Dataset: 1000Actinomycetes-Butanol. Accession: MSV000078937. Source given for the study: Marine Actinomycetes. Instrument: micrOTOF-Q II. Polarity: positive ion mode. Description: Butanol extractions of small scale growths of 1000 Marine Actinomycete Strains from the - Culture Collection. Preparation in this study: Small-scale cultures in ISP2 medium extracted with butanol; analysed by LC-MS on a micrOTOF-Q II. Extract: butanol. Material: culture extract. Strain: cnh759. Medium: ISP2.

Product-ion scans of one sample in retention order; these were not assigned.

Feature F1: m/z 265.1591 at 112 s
166.0859 (100.0), 146.0580 (19.8), 192.0662 (14.2), 120.0787 (9.9), 162.0897 (9.0), 202.1222 (5.5), 206.1187 (5.4), 248.1291 (5.3), 167.0874 (5.1), 208.0950 (4.3), 149.0593 (4.2), 265.1569 (2.7), 147.0606 (2.6), 249.1329 (2.5)

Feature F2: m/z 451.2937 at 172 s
279.2804 (100.0), 297.2911 (54.2), 451.2909 (21.2), 280.2816 (17.4), 298.2949 (10.3), 377.2522 (5.6), 262.2550 (5.1)

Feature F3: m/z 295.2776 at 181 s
295.2762 (100.0), 256.2663 (99.8), 236.2387 (23.4), 257.2706 (21.8), 238.2554 (17.1)

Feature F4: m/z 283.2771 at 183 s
283.2760 (100.0), 265.2664 (1.6)

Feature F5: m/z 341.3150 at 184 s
341.3148 (100.0), 236.2389 (7.0), 280.2647 (4.7), 339.2994 (4.0), 297.2377 (3.4)

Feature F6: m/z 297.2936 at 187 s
297.2935 (100.0), 236.2372 (1.9), 253.2651 (1.0), 295.2758 (0.8), 280.2650 (0.7), 254.2519 (0.6)

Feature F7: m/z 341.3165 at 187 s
341.3174 (100.0), 280.2627 (9.3), 236.2407 (8.6), 297.2336 (4.0), 339.3051 (3.6)

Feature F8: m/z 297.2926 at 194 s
297.2922 (100.0)

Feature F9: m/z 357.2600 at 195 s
357.2578 (100.0), 355.3307 (25.0), 354.3184 (20.1), 311.2544 (20.0)

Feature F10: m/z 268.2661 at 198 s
268.2651 (100.0), 267.2819 (13.9)

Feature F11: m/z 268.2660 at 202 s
268.2651 (100.0), 267.2794 (25.9)

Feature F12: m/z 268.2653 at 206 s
268.2647 (100.0), 267.2799 (28.3)
